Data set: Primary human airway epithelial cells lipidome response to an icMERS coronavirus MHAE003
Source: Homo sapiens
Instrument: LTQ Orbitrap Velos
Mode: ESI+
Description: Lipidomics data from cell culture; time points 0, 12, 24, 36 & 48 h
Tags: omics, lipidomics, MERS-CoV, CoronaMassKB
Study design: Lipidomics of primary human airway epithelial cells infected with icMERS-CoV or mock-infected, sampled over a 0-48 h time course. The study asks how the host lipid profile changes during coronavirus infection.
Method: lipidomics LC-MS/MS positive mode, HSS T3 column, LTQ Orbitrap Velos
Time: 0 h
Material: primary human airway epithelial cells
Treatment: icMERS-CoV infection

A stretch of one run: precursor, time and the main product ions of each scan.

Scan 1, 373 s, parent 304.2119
Mass | RelativeIntensity
111.1471 | 22
113.0579 | 21
125.1272 | 21
141.1316 | 14
169.1229 | 45
185.1707 | 27
211.1573 | 100
228.1240 | 18
234.2031 | 38
237.1764 | 25
251.2462 | 33
269.2330 | 41
286.2054 | 79
287.1552 | 58

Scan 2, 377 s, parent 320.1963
Mass | RelativeIntensity
219.0929 | 10
234.1974 | 7
236.2225 | 10
237.2417 | 29
246.0658 | 26
257.1938 | 6
260.1253 | 12
273.0948 | 5
275.1830 | 10
284.2843 | 7
288.1841 | 6
301.2179 | 6
302.1671 | 100
303.1508 | 19

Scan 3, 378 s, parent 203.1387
Mass | RelativeIntensity
74.1075 | 100
112.1139 | 16
113.1224 | 10
123.0684 | 5
140.1363 | 17
143.0693 | 7
145.0546 | 5
155.1476 | 91
156.1980 | 4
159.1453 | 4
161.2049 | 8
170.1171 | 12
175.0739 | 10
185.2346 | 22

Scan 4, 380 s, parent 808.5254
Mass | RelativeIntensity
103.0390 | 2
109.1012 | 4
117.0909 | 2
133.0858 | 9
183.1376 | 3
199.1328 | 100
213.1484 | 21
225.1482 | 10
243.1590 | 2

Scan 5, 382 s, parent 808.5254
Mass | RelativeIntensity
199.0669 | 26
225.0909 | 4
243.0753 | 2
331.1894 | 11
375.2615 | 4
419.2893 | 3
533.3566 | 3
551.3580 | 3
621.4960 | 7
639.4015 | 7
665.4753 | 3
709.4973 | 10
727.5189 | 100
728.3962 | 3

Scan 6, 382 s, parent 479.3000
Mass | RelativeIntensity
350.8494 | 23
391.3157 | 18
392.3425 | 77
394.9112 | 10
403.4097 | 15
415.2896 | 35
416.3821 | 15
419.3685 | 11
421.2304 | 21
438.8155 | 100
447.2638 | 62
461.3727 | 37
462.3971 | 10
463.4132 | 12

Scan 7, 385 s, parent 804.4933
Mass | RelativeIntensity
199.0824 | 10
331.1472 | 5
375.2865 | 3
459.3783 | 4
503.3737 | 5
547.4382 | 6
591.5653 | 3
617.4406 | 7
619.7007 | 20
635.4117 | 11
679.4727 | 3
705.5747 | 15
722.6517 | 6
723.5125 | 100

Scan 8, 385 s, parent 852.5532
Mass | RelativeIntensity
103.0389 | 3
109.1012 | 4
117.0908 | 2
133.0858 | 11
177.1118 | 2
183.1377 | 2
199.1327 | 100
213.1483 | 25
225.1482 | 11
243.1590 | 3

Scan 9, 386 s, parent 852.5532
Mass | RelativeIntensity
199.1058 | 25
225.1293 | 5
243.2557 | 4
331.2286 | 11
375.3400 | 4
507.3571 | 3
577.4657 | 5
595.5634 | 4
665.6269 | 6
683.4531 | 7
709.4618 | 3
753.5378 | 13
770.2604 | 3
771.5378 | 100

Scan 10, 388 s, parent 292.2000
Mass | RelativeIntensity
163.1513 | 8
164.0970 | 12
204.1434 | 9
209.0950 | 50
218.1509 | 16
232.1323 | 10
234.1754 | 17
246.1336 | 10
250.1902 | 10
256.1915 | 7
257.1908 | 9
260.1930 | 17
274.1755 | 100
275.1293 | 33

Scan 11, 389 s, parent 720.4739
Mass | RelativeIntensity
199.1008 | 24
225.1047 | 2
331.2079 | 11
375.1808 | 7
419.1755 | 2
445.3281 | 2
463.3139 | 3
489.3804 | 2
507.2620 | 3
533.3770 | 6
551.4084 | 7
621.4448 | 10
638.7932 | 7
639.4525 | 100

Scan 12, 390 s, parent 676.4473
Mass | RelativeIntensity
199.1295 | 16
243.1550 | 2
331.2204 | 10
375.2771 | 5
419.3086 | 4
463.3479 | 2
489.4446 | 3
507.4352 | 6
577.4332 | 6
594.1979 | 2
595.4578 | 100

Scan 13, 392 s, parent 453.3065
Mass | RelativeIntensity
210.2132 | 12
226.1674 | 4
227.2015 | 6
244.1892 | 5
390.2778 | 7
408.2807 | 100
409.1498 | 2
435.3851 | 20
436.3453 | 5

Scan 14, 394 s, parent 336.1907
Mass | RelativeIntensity
169.1551 | 4
252.1916 | 59
308.2499 | 18
318.2202 | 100
319.1631 | 5

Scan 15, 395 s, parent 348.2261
Mass | RelativeIntensity
169.1785 | 12
187.0664 | 16
264.2409 | 22
265.1436 | 17
274.2522 | 9
277.1870 | 17
278.2567 | 13
285.1950 | 32
292.2884 | 14
303.2330 | 21
313.1681 | 10
316.0933 | 11
330.2045 | 100
331.2982 | 26

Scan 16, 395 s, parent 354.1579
Mass | RelativeIntensity
103.0724 | 16
175.0495 | 10
222.1187 | 11
256.1612 | 9
291.1718 | 13
293.2597 | 9
294.2000 | 9
296.2828 | 15
309.1512 | 24
318.2398 | 12
322.2898 | 13
335.2645 | 10
336.2334 | 100
337.2545 | 25

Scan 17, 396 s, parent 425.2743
Mass | RelativeIntensity
233.1670 | 2
251.2184 | 2
365.2617 | 3
379.3343 | 6
380.3347 | 12
390.3276 | 11
393.3633 | 2
407.4796 | 11
408.3422 | 100
409.3380 | 3

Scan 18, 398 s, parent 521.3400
Mass | RelativeIntensity
123.0668 | 20
181.0642 | 33
215.0398 | 74
339.2464 | 27
409.3267 | 16
427.4401 | 17
445.3019 | 100
458.3378 | 12
463.2921 | 90
489.3553 | 37
502.7825 | 11
503.4166 | 53
504.2383 | 14
521.3458 | 13

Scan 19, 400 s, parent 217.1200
Mass | RelativeIntensity
95.0869 | 3
135.0777 | 8
147.1617 | 5
149.0204 | 100
155.1500 | 3
157.1199 | 6
159.0896 | 14
161.0620 | 9
173.1766 | 11
175.1286 | 28
175.9825 | 4
189.1181 | 29
198.1948 | 5
199.1663 | 33

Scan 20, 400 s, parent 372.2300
Mass | RelativeIntensity
269.2762 | 3
270.2476 | 4
288.2063 | 100
289.1151 | 11
291.2314 | 3
309.2602 | 20
311.9020 | 3
326.3362 | 8
327.1973 | 47
337.3593 | 4
340.3518 | 2
354.2428 | 46
355.2217 | 51
356.2265 | 4

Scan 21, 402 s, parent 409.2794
Mass | RelativeIntensity
292.2166 | 21
293.1955 | 17
332.2512 | 5
333.2755 | 6
360.2599 | 2
361.2761 | 3
364.2413 | 5
391.4587 | 8
392.2878 | 100
393.2472 | 2

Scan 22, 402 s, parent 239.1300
Mass | RelativeIntensity
123.1004 | 8
139.1048 | 8
163.1197 | 50
166.1650 | 7
167.1946 | 5
179.1458 | 9
181.1291 | 9
182.2259 | 12
193.1588 | 6
203.1553 | 14
207.1289 | 5
220.1767 | 9
221.2154 | 100
222.1881 | 7

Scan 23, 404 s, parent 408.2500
Mass | RelativeIntensity
159.0677 | 5
245.1282 | 4
260.1518 | 100
277.1767 | 5
288.1703 | 4
291.1941 | 35
292.2019 | 50
318.1821 | 4
332.2332 | 22
345.2001 | 6
360.2281 | 9
361.2360 | 75
372.2279 | 6
408.2484 | 46

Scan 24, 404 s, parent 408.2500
Mass | RelativeIntensity
292.2208 | 100
293.0093 | 4
332.3036 | 26
345.2753 | 3
360.2688 | 11
361.3037 | 6
362.2624 | 6
363.2582 | 7
373.2585 | 2
390.2994 | 8
391.3194 | 6

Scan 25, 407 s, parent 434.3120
Mass | RelativeIntensity
98.9793 | 2
123.0408 | 3
139.1441 | 2
318.2741 | 2
331.2547 | 3
332.3162 | 6
333.2377 | 100
371.2551 | 7
376.0744 | 3
389.2854 | 50
399.2011 | 2
402.3497 | 3
416.3086 | 11
417.2274 | 7

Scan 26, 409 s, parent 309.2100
Mass | RelativeIntensity
109.0564 | 8
123.1627 | 8
140.1302 | 6
181.1944 | 5
183.0851 | 6
193.1823 | 8
221.0912 | 6
235.1536 | 6
249.1608 | 11
251.1194 | 19
263.1883 | 11
273.1239 | 19
277.2033 | 11
291.2127 | 100

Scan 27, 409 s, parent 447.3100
Mass | RelativeIntensity
100.1120 | 35
171.1489 | 9
181.0237 | 6
255.1211 | 4
272.0827 | 16
273.0909 | 7
277.1771 | 5
289.0849 | 9
290.0932 | 32
333.1938 | 5
348.2281 | 21
376.2593 | 7
388.2585 | 5
402.2382 | 100

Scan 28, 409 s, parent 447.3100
Mass | RelativeIntensity
171.1253 | 9
289.0631 | 7
348.3734 | 38
376.3212 | 12
384.3782 | 11
387.2475 | 9
388.2658 | 5
389.3502 | 26
401.4815 | 5
402.3302 | 100
415.2810 | 15
429.3217 | 24
430.4337 | 10
431.2814 | 28

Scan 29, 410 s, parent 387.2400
Mass | RelativeIntensity
105.0699 | 100
123.0418 | 8
139.0729 | 6
181.0831 | 9
195.0988 | 5
197.1143 | 6
239.1248 | 5
239.1616 | 4
255.1203 | 7
271.1510 | 8
299.1814 | 5
313.1614 | 6
327.1767 | 6
387.2375 | 41

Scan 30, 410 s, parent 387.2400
Mass | RelativeIntensity
105.0379 | 69
181.0649 | 17
239.1149 | 19
263.1210 | 16
271.1645 | 27
281.0689 | 32
313.2530 | 24
324.3229 | 16
327.1711 | 29
341.2286 | 19
342.2355 | 40
355.1726 | 29
369.2683 | 100
370.2089 | 73
